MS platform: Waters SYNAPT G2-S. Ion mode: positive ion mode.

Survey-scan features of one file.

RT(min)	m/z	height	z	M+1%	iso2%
0.99	578.519	2.1e3	-	-	-
0.99	229.155	1.9e3	-	-	-
1.00	846.750	2.8e3	-	-	-
1.00	328.321	2.7e3	-	-	-
1.00	797.738	2.6e3	-	-	-
1.00	849.767	2.5e3	-	-	-
1.00	753.469	2.5e3	-	-	-
1.00	874.780	2.2e3	-	-	-
1.00	677.203	2.0e3	-	-	-
1.02	300.289	5.0e3	-	-	-
1.02	538.489	4.2e3	-	-	-
1.02	495.439	3.7e3	-	-	-
1.02	416.372	3.3e3	-	-	-
1.02	469.351	2.6e3	-	-	-
1.02	444.330	2.3e3	-	-	-
1.02	476.302	2.1e3	-	-	-
1.02	332.601	1.9e3	-	-	-
1.02	678.466	1.7e3	-	-	-
1.02	352.108	1.6e3	-	-	-
1.05	343.295	8.7e3	-	-	-
1.05	296.294	6.9e3	-	-	-
1.05	808.734	6.3e3	1	46	-
1.05	810.748	4.3e3	1	48	-
1.05	834.749	4.0e3	1	64	-
1.05	950.449	2.8e3	-	-	-
1.05	556.441	2.8e3	-	-	-
1.05	1061.282	2.5e3	-	-	-
1.05	936.745	2.4e3	-	-	-
1.05	471.331	2.1e3	-	-	-
1.05	212.202	1.8e3	-	-	-
1.05	432.278	1.7e3	-	-	-
1.07	565.516	5.4e3	-	-	-
1.07	576.407	4.1e3	-	-	-
1.07	603.532	3.5e3	-	-	-
1.07	1008.732	2.5e3	-	-	-
1.07	766.689	2.5e3	-	-	-
1.07	932.857	2.3e3	-	-	-
1.07	672.411	2.0e3	-	-	-
1.07	564.359	1.9e3	-	-	-
1.08	156.066	8.3e3	-	-	-
1.08	549.485	8.0e3	1	44	-
1.08	634.173	5.0e3	-	-	-
1.08	848.765	4.9e3	-	-	-
1.08	824.768	4.8e3	1	47	-
1.08	792.705	3.4e3	-	-	-
1.08	782.718	3.3e3	-	-	-
1.08	575.502	3.2e3	-	-	-
1.08	767.223	3.0e3	-	-	-
1.08	372.347	2.7e3	-	-	-
1.08	996.599	2.7e3	-	-	-
1.08	265.092	2.6e3	-	-	-
1.08	455.336	2.6e3	-	-	-
1.08	568.471	2.4e3	-	-	-
1.08	547.469	2.4e3	-	-	-
1.08	610.576	2.4e3	-	-	-
1.08	306.243	2.4e3	-	-	-
1.08	838.777	2.3e3	-	-	-
1.08	876.523	2.1e3	-	-	-
1.08	1081.794	1.7e3	-	-	-
1.10	114.055	7.7e3	-	-	-
1.10	441.321	4.8e3	-	-	-
1.10	126.055	4.5e3	-	-	-
1.10	579.532	4.0e3	-	-	-
1.10	399.358	3.9e3	-	-	-
1.10	983.258	3.6e3	-	-	-
1.10	904.691	3.3e3	-	-	-
1.10	876.796	3.1e3	-	-	-
1.10	728.586	2.9e3	-	-	-
1.10	862.783	2.8e3	-	-	-
1.10	795.723	2.6e3	-	-	-
1.10	904.829	2.4e3	-	-	-
1.10	316.284	2.3e3	-	-	-
1.10	837.769	2.2e3	-	-	-
1.10	924.424	2.2e3	-	-	-
1.10	908.547	2.1e3	-	-	-
1.10	344.298	1.9e3	-	-	-
1.12	371.326	5.9e3	-	-	-
1.12	823.755	4.2e3	-	-	-
1.12	821.736	3.0e3	-	-	-
1.12	780.702	2.9e3	-	-	-
1.12	906.842	2.5e3	-	-	-
1.12	407.336	2.1e3	-	-	-
1.12	964.579	2.0e3	-	-	-
1.12	413.291	1.6e3	-	-	-
1.13	427.156	8.3e3	-	-	-
1.13	273.077	7.3e3	-	-	-
1.13	172.059	5.2e3	-	-	-
1.13	796.734	5.1e3	-	-	-
1.13	850.780	4.7e3	-	-	-
1.13	766.214	4.5e3	-	-	-
1.13	326.125	4.0e3	-	-	-
1.13	104.107	3.5e3	-	-	-
1.13	766.265	3.4e3	-	-	-
1.13	993.740	3.2e3	-	-	-
1.13	892.539	3.2e3	-	-	-
1.13	600.465	2.9e3	-	-	-
1.13	739.237	2.7e3	-	-	-
1.13	468.387	2.6e3	-	-	-
1.13	1168.838	2.4e3	-	-	-
1.15	1080.793	3.6e3	-	-	-
